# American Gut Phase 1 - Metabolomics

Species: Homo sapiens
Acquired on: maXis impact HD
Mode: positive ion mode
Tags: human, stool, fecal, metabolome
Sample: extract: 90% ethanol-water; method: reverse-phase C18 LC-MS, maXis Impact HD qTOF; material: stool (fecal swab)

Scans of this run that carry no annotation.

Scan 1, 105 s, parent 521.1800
mz,intensity
99.044,80
109.025,66
149.011,66
199.024,112
216.062,66
229.039,70
232.049,66
239.018,141
241.045,70
249.086,90
277.048,80
321.101,187
322.105,160
330.108,109
331.126,75
382.107,85
397.032,78
408.089,78
441.102,68
456.514,95
512.688,68
521.183,999

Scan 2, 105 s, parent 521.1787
mz,intensity
98.035,77
111.120,91
143.069,142
148.041,105
158.175,114
173.088,85
181.043,79
217.045,79
229.062,99
239.876,94
258.090,114
269.046,74
277.070,148
301.091,156
316.200,82
321.108,79
330.111,82
380.987,97
409.075,91
439.116,85
459.020,77
521.182,999

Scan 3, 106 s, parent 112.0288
mz,intensity
75.012,130
75.043,48
82.981,39
84.015,104
84.040,47
90.016,100
93.020,999
94.024,91
99.020,517
102.024,97
103.027,228
106.027,134
112.028,825

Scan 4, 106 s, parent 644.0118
mz,intensity
103.040,80
115.075,80
143.073,75
163.037,78
231.978,68
296.012,90
321.031,58
321.109,53
325.011,78
347.176,70
355.380,58
362.945,70
393.346,80
455.018,70
458.996,55
465.173,88
492.073,63
514.043,73
527.159,58
560.067,98
612.795,60
644.012,999

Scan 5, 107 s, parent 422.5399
mz,intensity
82.984,177
131.001,565
149.014,999
178.132,177
186.958,171
223.033,184
226.181,171
234.999,184
245.933,355
255.086,197
268.919,191
285.953,184
290.925,388
341.114,223
343.851,184
347.981,217
360.854,223
371.971,177
373.980,177
377.020,631
395.962,171
420.131,217

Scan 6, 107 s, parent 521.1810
mz,intensity
109.030,44
127.042,31
148.042,38
202.057,32
203.095,63
240.079,33
256.147,31
257.033,28
258.094,58
269.029,34
292.968,40
321.102,214
329.031,30
330.104,92
332.103,41
364.948,30
421.103,33
475.001,38
476.089,31
489.029,28
512.242,31
521.183,999

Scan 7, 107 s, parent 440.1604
mz,intensity
162.946,79
175.030,170
187.129,97
195.059,56
207.084,64
209.036,108
210.065,108
215.079,114
232.931,64
249.989,64
250.077,123
252.100,62
259.049,129
273.895,88
278.054,97
292.084,91
308.060,82
310.135,82
373.904,64
401.277,82
423.171,70
440.157,999

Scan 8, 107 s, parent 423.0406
mz,intensity
132.008,291
149.010,916
158.084,354
165.944,510
167.022,708
222.969,302
225.083,281
229.923,395
249.900,343
287.953,281
290.920,333
303.147,281
309.001,406
330.106,281
349.033,552
349.215,281
352.961,364
376.459,822
376.733,333
377.015,999
380.653,416
421.254,364

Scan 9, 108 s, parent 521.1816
mz,intensity
149.012,86
170.995,53
179.969,42
241.063,51
249.088,57
252.996,53
278.063,48
312.089,51
313.090,42
319.068,71
321.100,119
337.085,57
343.035,51
343.071,55
377.107,51
381.117,42
431.107,55
459.934,59
465.563,46
474.834,51
481.116,93
521.185,999

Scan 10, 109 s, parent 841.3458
mz,intensity
127.076,92
143.070,725
145.049,228
168.071,141
185.086,106
200.075,98
203.091,755
221.101,822
243.129,92
279.107,128
279.145,999
289.134,111
351.329,92
383.160,369
384.154,133
427.931,98
441.197,271
442.207,160
526.028,95
545.219,111
555.722,109
559.041,106

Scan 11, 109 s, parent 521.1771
mz,intensity
145.049,101
147.035,65
168.056,61
189.062,63
202.050,71
221.034,57
255.109,71
264.074,61
297.937,57
321.101,93
330.112,83
331.110,85
335.174,69
337.085,69
430.003,67
433.026,57
441.129,69
447.450,57
502.219,59
509.403,71
514.437,59
521.179,999

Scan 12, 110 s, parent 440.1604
mz,intensity
85.028,88
95.048,72
148.037,72
162.056,90
175.046,95
187.027,80
191.910,88
198.982,67
206.055,67
240.068,152
241.031,83
253.993,72
257.288,103
258.093,116
276.000,80
277.056,142
295.047,67
330.102,80
363.029,77
421.961,88
438.183,95
440.155,999

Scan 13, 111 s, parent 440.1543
mz,intensity
143.072,144
153.041,74
166.999,54
168.053,78
199.171,60
229.036,58
240.076,64
248.052,56
258.094,56
260.049,56
268.120,54
301.085,54
308.087,62
310.091,56
326.171,72
330.105,84
350.113,58
395.222,66
405.157,64
422.138,60
429.689,54
440.155,999

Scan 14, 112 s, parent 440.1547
mz,intensity
97.028,99
198.077,67
201.029,93
201.114,105
217.870,96
233.040,82
239.091,90
240.076,140
249.080,245
251.080,67
261.893,117
271.081,96
301.090,90
313.053,151
318.959,90
320.072,87
330.117,172
351.082,99
364.048,70
397.248,70
438.197,73
440.156,999

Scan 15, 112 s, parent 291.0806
mz,intensity
112.026,55
115.006,61
131.009,63
133.057,45
152.073,51
163.032,55
177.045,57
195.049,45
199.926,51
203.023,77
204.098,67
210.045,63
221.070,106
225.954,61
231.059,102
231.094,47
247.090,49
265.098,85
267.113,59
276.173,49
289.089,999
291.082,702

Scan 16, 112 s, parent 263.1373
mz,intensity
261.132,999
263.137,278

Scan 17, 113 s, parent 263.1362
mz,intensity
261.131,999
263.135,475

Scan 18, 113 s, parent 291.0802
mz,intensity
133.016,106
137.003,87
145.020,62
146.028,100
177.046,54
180.022,84
193.095,95
195.050,70
205.019,60
205.108,54
209.057,68
214.138,68
221.071,65
230.041,70
231.084,144
232.086,84
250.063,76
271.159,54
273.094,79
288.088,70
289.086,999
291.082,235

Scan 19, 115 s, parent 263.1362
mz,intensity
261.130,999
263.133,216

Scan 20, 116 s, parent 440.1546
mz,intensity
143.072,134
144.063,53
157.016,47
160.036,46
174.995,46
211.053,77
217.041,119
218.040,61
240.075,113
249.085,86
258.086,53
260.053,61
270.088,63
291.088,63
300.094,77
301.066,69
321.108,77
330.112,204
337.078,100
350.131,160
437.890,53
440.155,999

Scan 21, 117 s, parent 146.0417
mz,intensity
86.976,91
104.034,152
113.037,127
122.020,284
126.044,639
133.016,274
133.033,441
146.044,999

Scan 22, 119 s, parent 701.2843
mz,intensity
85.030,100
97.030,77
181.161,77
203.087,91
217.038,71
229.146,88
239.078,85
241.165,97
315.095,121
359.127,77
390.146,103
417.050,109
435.224,82
446.052,77
474.187,74
488.346,141
521.232,77
539.223,100
589.598,94
594.200,88
683.284,74
701.280,999

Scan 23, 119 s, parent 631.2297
mz,intensity
113.061,86
127.039,78
172.043,96
199.025,80
210.060,86
213.004,86
215.020,99
220.055,75
229.835,91
275.028,78
320.072,78
330.096,72
350.138,78
357.119,72
359.127,83
425.954,72
431.158,80
474.657,80
521.683,86
531.017,104
541.201,86
631.233,999

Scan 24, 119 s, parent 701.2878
mz,intensity
140.071,55
143.067,139
157.088,43
189.001,43
259.047,42
270.893,48
271.043,43
306.104,57
321.103,45
331.105,50
403.116,58
410.167,47
440.156,43
440.676,72
455.045,62
508.115,55
521.212,57
628.191,57
629.857,48
641.249,50
644.013,90
701.281,999

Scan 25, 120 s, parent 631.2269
mz,intensity
140.081,41
143.070,41
193.043,44
219.054,44
221.063,49
231.061,47
237.023,41
249.937,43
259.051,74
277.087,49
282.898,69
313.991,71
321.098,102
330.111,44
350.087,41
351.131,41
358.110,43
362.103,41
379.194,44
481.146,44
521.675,91
631.234,999

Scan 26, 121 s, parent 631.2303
mz,intensity
194.998,68
202.049,68
203.091,88
210.065,71
231.033,71
240.067,103
245.091,73
249.080,86
257.760,75
259.051,68
278.875,62
292.062,71
321.105,103
330.110,88
339.157,62
410.715,94
418.428,68
431.653,163
440.157,71
441.151,68
511.099,71
631.232,999

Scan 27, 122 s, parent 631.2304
mz,intensity
97.028,54
177.034,92
202.048,77
211.055,67
224.982,61
240.073,106
259.048,111
287.049,56
293.088,61
321.105,280
330.105,127
350.120,75
373.095,67
411.121,61
431.151,100
484.706,58
503.071,63
521.202,58
542.211,60
556.698,56
610.727,71
631.230,999

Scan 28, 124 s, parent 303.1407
mz,intensity
106.070,42
131.069,30
154.064,30
165.006,43
181.892,36
187.145,40
196.072,29
198.083,26
202.020,36
217.101,42
222.079,26
237.025,30
242.861,24
253.110,44
258.269,39
259.109,33
265.095,50
270.069,27
275.054,25
278.916,44
286.140,26
303.140,999

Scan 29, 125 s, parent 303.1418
mz,intensity
82.057,81
102.058,81
113.061,71
134.055,54
172.954,79
175.063,64
176.109,61
195.036,64
206.142,69
208.043,61
209.064,49
214.060,49
217.106,118
226.105,71
248.147,83
259.031,49
274.099,83
281.121,81
286.167,56
294.844,56
301.124,74
303.142,999

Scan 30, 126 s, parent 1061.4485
mz,intensity
143.071,999
155.073,211
156.078,127
167.078,109
185.082,253
186.090,181
203.093,585
221.103,875
243.127,202
259.888,109
279.141,335
383.160,561
384.156,112
441.200,800
442.202,187
452.119,103
462.651,103
516.122,112
604.246,175
657.712,130
796.712,103
911.792,103
